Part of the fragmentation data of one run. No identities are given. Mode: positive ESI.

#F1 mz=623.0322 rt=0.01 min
tall	540.0056	623.0320
medium	393.9686	413.9736	415.9739	455.9866	475.9941	477.9904	558.0166
short	269.9382	287.9441	289.9447	290.9280	291.9393	292.9212	311.9487	329.9530	331.9526	351.9574	352.9449	353.9570	373.9614	391.9742	411.9833	457.9846	478.9914	541.0065	559.0201

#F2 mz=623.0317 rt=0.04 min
tall	540.0056	623.0319
medium	393.9713	413.9757	455.9838	475.9948	477.9881	558.0181
short	125.9920	269.9408	287.9495	289.9404	290.9274	291.9384	292.9232	329.9585	331.9502	333.9497	349.9675	351.9598	352.9446	353.9554	373.9632	391.9731	395.9677	411.9796	415.9725	416.9631	457.9846	478.9901	541.0069	559.0178

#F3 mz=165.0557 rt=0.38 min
tall	103.0567	120.0826
medium	95.0537
short	102.0456	104.0581	107.0351	107.0526	117.0609	118.0675	121.0843	123.0434	130.0600

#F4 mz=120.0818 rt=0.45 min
tall	103.0561
medium	120.0831
short	102.0418	103.0247	103.0865	104.0603	118.0668

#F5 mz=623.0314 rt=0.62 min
tall	540.0043	623.0329
medium	331.9499	351.9628	393.9699	413.9771	415.9704	455.9838	475.9925	477.9914	541.0051	558.0194
short	125.9908	248.9847	267.9395	269.9342	287.9429	289.9443	290.9276	291.9366	311.9558	329.9616	333.9498	353.9518	371.9664	373.9586	391.9724	394.9681	395.9678	416.9642	457.9815	478.9890	494.0052	539.8823	559.0156	602.0224

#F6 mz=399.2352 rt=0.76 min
tall	158.0942	175.1186	197.1294	399.2372
medium	116.0708	141.0669	166.0602	187.1045	225.1171	276.8824
short	110.0738	121.0875	127.0898	129.0689	129.1009	130.1152	132.1060	141.1021	156.1035	165.0581	169.1377	183.0689	183.1171	192.0960	195.0587	198.1226	202.0968	215.1385	219.0984	226.1302	229.0884	242.1007	271.1806	284.0873	299.1423	321.9264

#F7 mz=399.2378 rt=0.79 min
tall	158.0928	175.1212	197.1282	399.2339
medium	112.0877	116.0710	136.0783	187.1092	263.1003
short	110.0733	120.0779	121.0863	138.0582	152.0805	155.0891	156.0756	156.1139	157.1195	169.1284	176.1309	183.1129	184.1037	185.1010	195.0858	197.9729	213.1289	227.1064	228.1681	241.0779	241.1155	276.8835	283.1351	286.1175	321.9396	382.2056	397.1833

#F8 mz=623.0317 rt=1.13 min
tall	540.0071	623.0316
medium	393.9710	413.9755	455.9870	475.9908	477.9870	558.0174
short	204.9756	267.9473	269.9395	287.9464	289.9471	290.9217	291.9319	309.9526	311.9445	329.9592	331.9525	333.9477	351.9626	353.9509	354.9443	371.9658	373.9667	395.9671	411.9800	415.9699	457.9839	477.0026	478.9818	494.0076	541.0097	559.0178

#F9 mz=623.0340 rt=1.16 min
tall	540.0046	623.0328
medium	393.9706	413.9771	415.9715	455.9878	475.9926	477.9905	558.0162
short	204.9710	245.9381	247.9347	267.9427	269.9349	287.9510	289.9442	290.9306	291.9416	292.9257	309.9537	311.9456	331.9539	332.9449	333.9517	351.9595	352.9431	353.9535	373.9637	395.9633	416.9529	457.9816	478.9884	541.0127	559.0245

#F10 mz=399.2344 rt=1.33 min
tall	276.8865
medium	112.0875	158.0901	175.1189	197.1284	197.9677	321.9402	399.2343
short	110.0703	115.0915	116.0704	136.0572	136.0788	141.0621	143.1181	144.0916	152.0788	154.0565	156.1128	159.0955	165.0493	173.0864	187.1148	198.1316	199.0702	211.1453	217.0880	225.1192	231.0723	236.1136	238.1510	250.1208	255.0984	271.1713	272.1815	340.2049

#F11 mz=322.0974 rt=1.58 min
tall	137.0630	165.0567	197.9717	278.8853
medium	120.0850	126.0198	165.0333	199.9670	276.8792
short	98.1004	109.0506	109.0685	110.0037	111.0597	117.0742	131.0504	131.0851	138.0445	138.0721	152.0714	163.0743	178.0963	179.1077	197.9372	198.9767	199.0750	205.0787	212.1385	215.0924	222.0994	227.0797	251.0490	279.1750	289.0857	290.0453	305.1307

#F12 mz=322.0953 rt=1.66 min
tall	137.0622	165.0571	197.9683	278.8806
medium	126.0208	138.0631	199.9657	276.8856
short	95.0604	110.0728	115.0907	116.0758	120.0833	121.1086	128.0249	130.0687	136.0816	163.0878	166.0525	166.0740	175.0340	187.0812	188.0637	195.0951	197.9202	198.9749	199.9412	205.0993	258.0310	263.0922	274.0345	275.1357	277.8668	278.7698	279.8820	285.1096

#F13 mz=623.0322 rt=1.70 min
tall	540.0050	623.0328
medium	393.9700	455.9884	475.9934	477.9889	558.0144
short	125.9939	269.9409	274.9373	287.9451	288.9310	289.9442	290.9267	291.9383	309.9509	329.9569	331.9511	333.9515	351.9593	353.9552	395.9642	413.9718	415.9678	416.9569	457.9863	477.9061	478.9891	541.0084	559.0176

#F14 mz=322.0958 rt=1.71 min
tall	137.0619	165.0569	197.9689	276.8855	278.8824
medium	126.0227	199.9652
short	109.0640	119.0468	125.9971	130.0900	138.0656	166.0606	197.9253	200.9699	275.1243	276.8523	277.8781	279.8784

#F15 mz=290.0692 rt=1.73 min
tall	137.0616
medium	126.0252	165.0551
short	109.0684	118.0780	119.0512	120.0603	123.0211	130.0460	130.0719	133.0977	137.0172	158.0235	161.0798	182.0904	201.0475	202.9799	226.0564	231.0808	238.0908	247.0383	273.1764	288.1794

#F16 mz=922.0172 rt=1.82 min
tall	922.0197
short	183.0575	192.0768	226.1294	279.0883	297.0688	332.0468	479.1189	548.1983	561.6832	602.2134	678.9830

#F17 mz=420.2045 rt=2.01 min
tall	184.0900
medium	228.0814
short	102.0505	120.0776	125.0167	143.1198	146.0603	159.1185	175.1187	185.0676	185.0942	186.0754	191.1211	192.1236	197.9582	215.1300	221.0604	228.0342	237.0935	263.1072	276.8810	278.8748	317.1329	321.9200	321.9454	323.9081	323.9458

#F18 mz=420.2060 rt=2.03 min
tall	184.0901
medium	185.0958	228.0785
short	125.0203	146.0658	159.0847	169.0037	186.0933	186.1079	191.1155	193.1333	197.9691	201.1276	276.8775	278.8890	317.1439	321.9408	323.9378

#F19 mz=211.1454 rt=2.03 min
tall	112.0779	211.1434
medium	126.0267	149.1095	163.1234	164.1343	166.1272	185.0976	192.1243	193.1368	196.1220
short	99.0157	100.0554	113.0722	121.0777	122.0897	124.0086	127.0318	131.1356	134.0941	136.1000	137.1041	146.1021	151.0459	154.0690	163.9868	164.0883	165.1261	166.0125	170.0727	176.0771	176.1112	176.9767	178.0754	194.1379	197.1247

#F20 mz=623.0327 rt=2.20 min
tall	540.0054	623.0333
medium	393.9667	455.9868	475.9928	477.9902	558.0154
short	125.9939	269.9382	274.9329	287.9441	289.9406	290.9285	291.9433	331.9539	333.9506	351.9602	353.9533	373.9630	391.9730	395.9669	411.9801	413.9759	415.9713	457.9833	478.9837	541.0067	559.0193

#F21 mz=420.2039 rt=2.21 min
tall	184.0916
medium	185.0953	228.0802
short	113.1094	125.0192	186.1049	191.1167	229.0807	276.8857	278.8761	321.9488	323.9379

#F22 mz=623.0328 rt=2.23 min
tall	540.0059	623.0319
medium	393.9702	415.9724	455.9893	475.9938	477.9885	558.0185
short	204.9764	269.9368	287.9496	289.9415	290.9253	291.9358	311.9499	329.9589	331.9537	333.9456	349.9634	351.9601	353.9520	373.9668	395.9619	413.9785	457.9825	478.9775	541.0104	559.0182

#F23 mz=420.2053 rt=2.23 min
tall	184.0907
medium	228.0806
short	125.0191	146.0595	169.0087	185.0946	186.1053	191.1163	193.1353	229.0865	278.8826

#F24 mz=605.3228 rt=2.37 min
tall	244.1285
medium	147.0764	171.1506	199.1476	245.1315
short	136.0740	143.1128	157.1284	167.0823	171.0737	171.1208	173.1317	185.1729	187.1060	189.0821	195.0855	197.1214	199.1073	201.1266	211.0868	215.1311	219.0912	225.1292	227.0800	227.1070	229.1160	229.1589	233.1292	240.1371	243.1338	261.1180	262.1328	263.1176	299.1379	407.1897	542.1923

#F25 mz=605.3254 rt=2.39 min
tall	244.1301
medium	147.0754	199.1453
short	129.0656	130.0504	136.0795	147.0507	171.1123	171.1441	185.1308	197.1301	201.1226	203.1385	213.0920	216.0954	226.1221	227.0770	227.1024	228.0960	230.1155	231.1006	233.1316	245.0728	245.1246	247.1068	256.0995	259.1500	261.1217	263.1036	270.1016	312.1434	346.1534	407.1845	408.1660	408.1925	602.2648

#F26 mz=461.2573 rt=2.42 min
tall	173.1293
medium	148.0634	201.1225	261.1445
short	102.0575	129.1035	130.0528	130.0858	132.1050	135.0621	136.0741	143.1178	155.0834	171.1482	172.1054	184.0722	185.0639	187.1042	188.0705	197.1343	199.1152	199.1442	214.1261	215.1381	217.1221	219.1145	230.0791	231.0795	243.1208	243.1404	244.1410	244.1606	245.1084	251.0992	279.1411	301.1902

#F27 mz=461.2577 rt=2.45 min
tall	173.1282
medium	174.1329	197.1303	201.1264	261.1421
short	120.0826	127.0873	129.1011	130.0530	132.1059	136.0725	143.1237	146.0654	147.0784	147.1092	148.0608	185.0576	185.1704	187.1116	195.0735	200.1376	202.1219	212.1038	215.1391	216.1085	219.1149	229.1198	230.0748	230.1237	235.0887	243.1315	247.1236	251.0941	262.1468	284.1330	301.1900

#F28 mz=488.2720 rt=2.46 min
tall	132.1036	197.1295	243.1344
medium	102.0572	143.1210	171.1474	187.1107	198.1308	199.1473	200.1373	201.1237	215.1397	229.1216	242.1116	244.1388	245.1865	263.1060
short	129.1068	130.0478	148.0592	159.0772	166.0603	171.1157	185.0903	185.1263	199.1106	212.0945	225.1228	229.1526	242.1535	244.0982	245.1194	246.1301	260.1088	261.1414	358.1592

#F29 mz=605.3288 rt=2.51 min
tall	244.1286
medium	147.0769	171.1501	199.1440
short	136.0775	197.1232	201.1268	215.1425	227.1033	229.1163	230.1226	233.1271	245.1296	261.1224	407.1891	408.1988

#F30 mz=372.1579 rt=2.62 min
tall	372.1527
medium	354.1418
short	102.0553	116.0679	117.0747	129.1015	130.0524	132.1037	141.1078	143.1219	144.0715	153.0632	156.0790	157.0918	162.0714	167.0761	169.0821	171.1134	183.1150	185.1591	194.0605	195.0767	197.1308	201.0887	201.1236	203.1047	209.1304	211.1434	213.0874	213.1626	215.1307	217.1520	263.1244	282.1591	328.1456	355.1414

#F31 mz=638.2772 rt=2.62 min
tall	120.0827	320.1237	434.1674
medium	169.0982	173.0566	177.1022	187.0920	187.1108	201.1271	205.1011	215.1048	215.1393	242.1181	243.1392	244.1311	245.1189	260.1211	262.1182	272.1276	275.1037	314.1478	319.1331	350.1642	351.1759	357.1718	359.1433	372.1597	388.1551	391.1982	416.1733	454.2288	488.2006	505.2243	515.2246	533.2308
short	323.9458

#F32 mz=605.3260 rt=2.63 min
tall	244.1305
medium	136.0765	147.0775	171.1513	199.1443
short	120.0841	201.1228	227.1068	233.1313	245.1309	261.1253	279.0918	279.1337	372.1549	407.1906	408.1903

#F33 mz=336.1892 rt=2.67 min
tall	120.0822	209.1313
medium	143.1198
short	102.0587	103.0538	107.0529	120.0462	121.0820	126.0597	130.0417	132.0875	136.0780	137.0758	141.1114	149.0620	166.0861	167.0570	171.1187	183.0788	185.0961	188.0794	191.1150	193.1371	195.0792	201.1129	203.0665	208.0989	210.1302	213.0951	219.1106	237.1164	247.0854	274.1095	279.1974	306.1768	334.1767

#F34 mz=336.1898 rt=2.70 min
tall	209.1305
medium	120.0823	143.1209	166.0888	334.1782
short	99.0650	102.0521	121.0865	126.0576	136.0581	147.1144	148.0386	152.0531	161.0993	169.0763	170.0915	176.1017	177.1060	180.0759	181.1396	189.0986	190.1009	191.1210	192.1130	194.1250	202.0721	207.1039	210.1320	212.0979	213.0805	241.0677	246.1244	278.1432	288.1686	316.1702	334.1505

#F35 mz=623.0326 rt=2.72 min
tall	540.0051	623.0334
medium	393.9720	455.9854	475.9933	477.9913	558.0156
short	136.0797	201.1234	204.9756	215.1393	229.1179	269.9378	274.9315	287.9481	289.9406	290.9312	291.9386	311.9476	329.9592	331.9547	333.9476	349.9716	351.9624	353.9567	371.9644	373.9625	395.9659	411.9834	413.9766	415.9725	457.9805	478.9916	539.8847	541.0068	559.0170

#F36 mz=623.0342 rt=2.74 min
tall	540.0067	623.0326
medium	393.9711	413.9760	415.9727	455.9895	475.9948	477.9880	541.0099	558.0214
short	201.1243	217.0798	229.1165	245.9408	269.9390	287.9473	289.9437	290.9303	291.9396	331.9525	333.9492	351.9618	352.9397	353.9538	373.9646	395.9700	416.9600	457.9874	478.9788	559.0161

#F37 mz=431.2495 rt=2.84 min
tall	136.0761	237.1241
medium	101.0744	143.1189	173.1266	174.0912	192.1047	193.1017	201.1252	215.1345	229.1549	238.1264
short	120.0834	129.1072	130.0542	132.1051	135.0706	137.0826	148.0602	159.0776	166.0837	169.0611	169.1366	171.1108	175.1210	176.1064	183.1026	187.0726	187.0902	187.1468	197.1330	228.1301	229.1267	230.1535	239.1278	334.1687

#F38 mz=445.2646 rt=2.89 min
tall	187.1075	215.1042
medium	129.0976	130.0876	132.1020	136.0783	143.1156	155.0801	157.1358	169.0990	173.0937	183.1132	186.1240	197.1258	200.1067	201.0649	201.0873	201.1254	214.1139	215.0525	229.1510	231.1734	251.1067	348.1571
short	116.0740	120.0789	130.0619	141.0983	158.0940	171.0796	185.1295	188.1128	197.0893	199.1829	216.1014	243.1304

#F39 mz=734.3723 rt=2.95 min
tall	183.1491	186.1217	211.1449	311.1216	521.2591
medium	136.0782	201.1245	214.1243	215.1428	216.0993	229.1306	242.1487	243.1358	244.1316	312.1297	522.2625
short	143.1247	155.0811	166.0855	169.1038	169.1393	171.1159	185.0989	197.1300	213.0894	217.0890	244.1038	249.1583	284.1969	300.1228	312.1574	374.1994	424.2043	488.2534	518.2290	734.3741

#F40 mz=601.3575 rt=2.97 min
tall	601.3649
medium	129.1056	130.0538	169.1324	171.1504	173.1299	175.1197	183.0812	187.1010	197.1310	199.1820	201.0844	201.1241	211.1444	215.1379	227.1732	228.1365	229.1169	229.1545	243.1347	245.1094	246.1467	271.1765	286.1764	314.1753
short	171.1131	185.1711	187.1487	213.0936	244.0950	244.1282	244.1525	259.0904	262.1325	272.1719	302.1388

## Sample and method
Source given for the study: animalia
Acquired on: maXis
Preparation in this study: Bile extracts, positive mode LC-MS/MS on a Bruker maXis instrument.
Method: positive mode LC-MS/MS, maXis
Material: bile
Project: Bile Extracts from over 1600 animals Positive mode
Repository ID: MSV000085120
